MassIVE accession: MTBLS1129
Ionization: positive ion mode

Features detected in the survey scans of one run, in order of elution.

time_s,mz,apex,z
252,815.299,1.7e4,1
252,588.791,1.7e4,-
252,587.939,1.7e4,-
252,588.928,1.7e4,-
252,585.220,1.7e4,-
252,683.585,1.7e4,-
252,814.504,1.6e4,-
252,824.307,1.5e4,-
252,824.103,1.5e4,-
252,590.796,1.4e4,-
252,823.312,1.3e4,-
252,592.947,1.2e4,-
252,815.699,1.2e4,-
252,595.502,1.1e4,-
252,814.703,1.0e4,-
252,587.243,1.0e4,-
252,598.342,7.3e3,-
252,593.946,4.0e4,1
252,600.096,3.1e4,-
252,600.235,2.8e4,-
252,594.654,2.8e4,-
252,697.264,2.3e4,-
252,689.760,2.3e4,-
252,689.925,2.3e4,2
252,594.096,2.3e4,-
252,593.095,2.3e4,-
252,587.091,2.1e4,-
252,600.373,2.1e4,-
252,599.946,2.1e4,-
252,600.656,2.1e4,-
252,697.105,1.9e4,-
252,689.102,1.9e4,2
252,593.657,1.9e4,-
252,593.244,1.9e4,-
252,595.213,1.8e4,-
252,601.078,1.7e4,-
252,697.427,1.7e4,2
252,690.590,1.7e4,3
252,589.070,1.6e4,-
252,595.355,1.6e4,-
252,601.649,1.5e4,-
252,696.271,1.4e4,3
252,593.393,1.4e4,-
252,596.945,1.2e4,-
252,688.934,1.2e4,3
252,603.792,1.2e4,-
252,833.108,1.0e4,-
252,841.907,9.2e3,-
252,823.904,8.8e3,-
252,824.504,8.7e3,-
252,823.512,8.6e3,-
252,610.496,8.1e3,-
253,600.797,3.1e4,1
253,600.948,2.4e4,-
253,606.523,2.2e4,-
253,606.665,2.0e4,-
253,606.378,1.9e4,-
253,613.521,1.8e4,-
253,612.957,1.7e4,1
253,606.953,1.7e4,-
253,704.434,1.6e4,3
253,612.107,1.5e4,-
253,696.432,1.5e4,-
253,607.371,1.4e4,-
253,605.956,1.4e4,-
253,607.799,1.4e4,-
253,607.649,1.3e4,-
253,703.611,1.3e4,-
253,606.803,1.3e4,-
253,703.778,1.3e4,-
253,698.085,1.3e4,-
253,705.261,1.3e4,-
253,698.259,1.2e4,-
253,600.517,1.2e4,-
253,599.376,1.1e4,-
253,831.921,9.4e3,-
253,613.806,9.2e3,-
253,609.950,8.7e3,-
253,604.495,8.3e3,-
253,272.933,7.9e3,-
253,701.755,7.8e3,-
253,612.670,2.2e4,-
253,613.376,1.8e4,1
253,607.234,1.7e4,-
253,711.778,1.6e4,3
253,605.672,1.4e4,-
253,619.663,1.2e4,-
253,613.106,1.2e4,-
253,704.269,1.2e4,2
253,705.426,1.2e4,-
253,471.182,1.1e4,-
253,612.258,1.1e4,-
253,712.764,1.0e4,-
253,612.521,9.9e3,-
253,841.512,9.1e3,-
253,711.117,8.9e3,2
253,720.103,8.3e3,-
253,711.276,7.0e3,3
253,849.527,6.5e3,-
253,618.959,1.7e4,-
253,619.243,1.5e4,-
253,619.814,1.4e4,-
253,625.387,1.2e4,-
253,719.276,1.1e4,1
253,618.813,1.1e4,-
253,625.530,1.1e4,-
253,626.097,1.0e4,-
253,719.110,8.9e3,3
253,625.815,8.7e3,-
253,615.957,7.8e3,-
253,618.259,7.7e3,-
253,614.224,7.3e3,-
253,624.683,7.0e3,-
253,618.392,6.8e3,-
253,619.383,6.5e3,-
253,726.778,6.3e3,-
253,725.621,5.7e3,-
254,631.675,9.7e3,-
254,625.250,9.0e3,-
254,625.113,8.2e3,-
254,631.537,8.2e3,-
254,626.241,7.7e3,-
254,726.616,7.3e3,-
254,632.534,7.3e3,-
254,718.619,6.9e3,-
254,733.951,6.7e3,-
254,733.130,6.5e3,-
254,637.974,8.6e3,-
254,638.675,7.9e3,-
254,630.972,7.0e3,-
254,638.533,6.8e3,-
254,639.389,6.0e3,-
254,626.814,5.9e3,-
254,644.114,5.8e3,-
254,637.821,6.8e3,-
254,638.107,6.1e3,-
254,644.824,5.7e3,-
254,382.154,1.8e4,1
255,194.153,6.7e3,-
256,290.075,8.3e3,-
256,239.966,6.6e3,-
256,272.936,6.6e3,-
256,255.942,9.4e3,-
256,470.136,7.6e3,-
256,236.999,5.7e3,-
257,479.141,3.1e4,1
257,472.131,6.7e3,-
257,202.215,1.3e4,-
258,398.341,2.0e4,1
259,369.193,2.5e4,1
259,353.229,4.5e4,1
259,185.103,1.1e4,2
259,277.216,9.2e3,1
259,295.225,9.1e3,-
259,176.096,5.6e3,-
259,261.110,4.0e4,1
261,199.181,3.4e4,1
261,262.236,1.2e4,-
263,412.284,7.4e3,-
263,430.293,5.7e3,-
264,139.018,5.5e3,-
264,425.250,1.0e4,1
265,246.151,7.3e3,-
265,409.196,5.6e3,-
266,181.086,9.8e3,-
266,143.996,2.9e4,-
266,453.222,6.8e3,-
266,130.967,2.6e4,-
266,255.945,1.0e4,-
266,165.046,5.9e3,-
267,160.986,7.6e3,-
267,97.992,3.9e4,-
268,497.246,5.7e3,-
270,185.115,6.1e3,-
271,316.052,9.2e3,-
271,280.099,7.6e3,-
272,353.228,7.1e3,1
273,128.019,9.1e3,-
273,185.113,6.2e3,-
274,557.220,8.6e3,1
275,239.969,6.9e3,-
275,82.014,5.9e3,-
276,377.227,1.1e4,1
276,393.195,7.7e3,1
276,287.173,7.3e3,-
277,255.942,1.1e4,-
278,367.135,5.6e3,-
279,250.177,1.3e4,-
280,279.092,1.1e4,1
282,271.188,8.9e3,1
283,225.195,4.9e4,1
284,292.150,1.5e4,1
284,255.942,1.0e4,-
284,467.467,8.6e3,1
285,156.041,9.1e3,-
285,236.999,5.6e3,-
286,158.027,2.5e4,-
288,369.104,8.1e3,1
290,353.156,6.9e3,-
290,355.263,9.2e3,1
